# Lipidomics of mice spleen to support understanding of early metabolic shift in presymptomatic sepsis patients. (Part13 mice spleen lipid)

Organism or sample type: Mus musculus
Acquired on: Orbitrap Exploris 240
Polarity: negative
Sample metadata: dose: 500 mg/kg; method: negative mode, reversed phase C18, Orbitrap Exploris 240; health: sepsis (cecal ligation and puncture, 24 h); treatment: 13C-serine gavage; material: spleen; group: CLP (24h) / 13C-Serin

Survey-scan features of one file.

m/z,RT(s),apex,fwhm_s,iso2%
743.139,607,5.8e5,12,-
766.539,607,3.2e5,11,19
1053.167,607,2.9e5,15,94
724.528,608,3.3e5,10,-
595.101,608,5.3e5,9,39
1028.189,608,4.3e5,4,92
961.552,608,2.3e5,12,-
608.526,608,2.0e5,7,-
772.594,608,1.6e5,9,-
803.105,609,8.2e5,9,67
1100.089,609,5.0e5,11,106
1079.188,609,4.9e5,9,92
1138.063,609,4.7e5,10,55
1036.118,609,3.8e5,10,-
1004.169,609,3.0e5,10,-
1129.167,609,2.7e5,11,-
1127.167,609,2.6e5,11,-
1128.035,609,2.4e5,12,70
817.157,609,2.2e5,10,69
555.384,609,2.1e5,10,-
1072.095,610,5.8e5,11,110
1092.059,610,3.8e5,11,78
1002.172,610,3.3e5,9,-
1136.065,610,2.8e5,12,-
820.562,610,2.8e5,11,39
1090.060,610,2.4e5,11,-
1011.205,610,1.7e5,8,-
1007.165,610,1.0e6,10,89
898.578,610,7.0e5,11,17
1037.118,610,4.0e5,10,65
1028.536,610,2.4e5,11,21
1012.208,610,1.9e5,9,-
882.554,610,1.5e5,11,-
717.527,611,7.6e5,15,-
1003.170,611,4.9e5,9,-
966.565,611,2.1e5,11,-
960.549,612,4.0e5,12,-
1128.168,612,2.5e5,10,-
921.150,612,1.7e5,9,-
922.150,612,1.6e5,8,-
1001.172,612,3.6e5,10,-
784.511,612,1.6e5,14,-
718.530,613,2.3e5,15,-
263.889,613,1.6e5,36,-
856.606,614,7.1e5,20,19
955.121,614,4.0e5,14,-
341.049,614,2.7e5,39,-
1207.061,617,2.6e5,6,88
1198.029,618,4.9e5,7,74
953.121,618,4.5e5,14,-
1196.031,618,3.2e5,7,-
261.892,618,2.3e5,37,-
956.121,618,2.1e5,13,-
1206.061,618,2.1e5,9,-
1139.154,618,3.5e5,10,97
1063.136,618,2.2e5,10,61
1088.159,619,2.5e5,7,96
1187.134,619,2.2e5,10,109
1061.138,619,1.8e5,9,-
916.053,621,1.8e5,6,-
917.185,622,9.1e5,7,65
918.051,622,2.6e5,5,60
926.080,622,7.1e5,6,103
936.110,622,5.2e5,9,89
988.044,622,5.2e5,7,49
986.047,622,3.9e5,6,-
304.914,623,8.2e5,208,-
736.528,623,6.0e5,10,16
924.077,623,3.7e5,5,-
903.152,624,5.2e5,7,65
977.162,624,4.1e5,6,64
945.182,624,2.4e5,8,-
943.184,624,2.1e5,10,-
774.544,624,1.8e5,16,-
971.203,624,1.7e5,11,58
996.086,624,4.6e5,7,95
1143.083,624,3.9e5,5,-
922.079,624,3.3e5,5,-
935.110,624,2.3e5,17,-
1131.116,624,2.1e5,21,-
1006.124,625,5.4e5,7,66
932.108,625,3.4e5,5,72
1112.146,625,1.5e5,5,-
944.185,625,1.8e5,8,-
1085.128,626,9.8e5,10,106
748.135,626,6.3e5,9,-
729.106,626,4.1e5,10,-
969.184,626,3.3e5,9,-
762.565,626,2.8e5,11,-
791.143,626,2.8e5,8,-
1112.104,626,1.7e5,7,-
1127.174,627,1.3e6,17,-
728.108,627,4.4e5,9,-
790.145,627,3.2e5,8,-
789.612,627,2.2e5,8,-
986.203,627,1.7e5,6,-
461.116,627,7.4e5,8,26
1071.144,627,3.4e5,13,57
889.196,627,3.4e5,7,-
1069.217,627,2.8e5,16,-
1133.127,627,1.8e5,5,-
965.195,628,9.2e5,9,93
876.145,628,3.8e5,9,-
1094.440,628,2.4e5,12,-
1067.219,628,1.8e5,6,-
1137.145,628,1.7e5,20,-
1042.172,628,1.6e5,5,-
593.122,628,1.6e5,18,-
727.107,629,8.0e5,9,-
1165.124,629,5.2e5,18,-
1101.213,629,5.2e5,18,-
1056.247,629,3.6e5,9,-
890.197,629,3.4e5,8,-
203.074,629,3.2e5,10,-
1087.250,629,2.8e5,9,-
730.106,629,2.7e5,8,-
749.133,629,2.2e5,9,-
1178.152,629,2.0e5,14,-
1044.177,629,1.5e5,10,-
902.513,629,7.5e5,10,-
1175.153,629,3.8e5,15,-
1011.200,629,3.7e5,7,-
1079.171,629,3.0e5,8,91
1069.142,629,2.7e5,12,-
880.520,629,2.7e5,12,-
201.071,629,2.2e5,10,-
954.457,629,2.2e5,9,-
912.467,629,1.8e5,10,-
256.567,629,1.6e5,10,-
744.095,629,1.6e5,5,-
964.483,630,8.4e5,12,-
1168.119,630,3.4e5,16,-
1032.470,630,3.1e5,12,-
507.121,630,3.0e5,8,-
1113.147,630,2.3e5,21,-
1027.438,630,2.2e5,11,-
767.589,630,1.9e5,11,-
767.576,630,1.9e5,10,-
1086.249,630,1.8e5,10,-
1151.127,630,1.8e5,17,-
729.177,630,1.8e5,13,-
227.492,630,1.5e5,8,-
203.087,631,9.8e5,10,-
1026.108,631,4.4e5,8,-
789.144,631,3.8e5,8,-
1100.458,631,2.5e5,7,-
803.196,631,2.5e5,8,-
886.483,631,2.4e5,9,-
1132.123,631,2.2e5,12,-
1102.210,631,2.2e5,16,-
227.495,631,2.0e5,10,-
750.543,631,2.0e5,8,-
256.817,631,1.8e5,8,-
256.317,631,1.6e5,10,-
1068.221,631,1.5e5,18,-
743.184,631,1.5e5,6,-
835.529,631,1.4e6,10,11
225.025,631,1.3e6,10,-
1139.238,631,6.1e5,12,42
903.517,631,5.0e5,10,-
1137.247,631,4.7e5,11,-
1145.198,631,4.1e5,15,72
1176.151,631,4.0e5,12,-
1027.106,631,3.7e5,9,-
1059.232,631,3.7e5,7,80
1070.144,631,3.3e5,14,-
851.512,631,3.1e5,10,-
886.473,631,2.6e5,6,-
1070.217,631,2.3e5,14,-
1043.175,631,2.3e5,12,-
980.457,631,2.2e5,10,-
804.197,631,2.1e5,10,-
1088.249,631,1.9e5,10,-
1108.175,631,1.6e5,16,-
824.497,632,4.1e5,12,54
951.142,632,2.7e5,9,-
850.500,632,2.5e5,11,-
911.463,632,1.6e5,10,-
1167.121,633,5.5e5,16,-
1050.252,633,3.8e5,12,-
970.501,633,2.4e5,10,-
805.195,633,2.1e5,10,-
1153.130,633,2.0e5,12,89
317.072,633,1.5e5,3,-
742.539,633,1.2e6,16,16
864.506,633,3.4e5,12,-
1145.084,633,3.4e5,23,-
770.550,633,2.7e5,8,-
1095.445,633,2.1e5,6,-
829.534,633,2.0e5,7,-
1169.118,633,1.9e5,18,-
1164.201,633,1.9e5,12,-
1071.216,633,1.8e5,5,-
1164.123,634,5.4e5,17,-
1174.151,634,3.7e5,14,-
1177.152,634,2.6e5,12,-
598.100,634,2.2e5,8,-
1158.149,634,1.8e5,12,-
421.226,634,1.6e5,11,-
1100.213,635,1.2e6,18,-
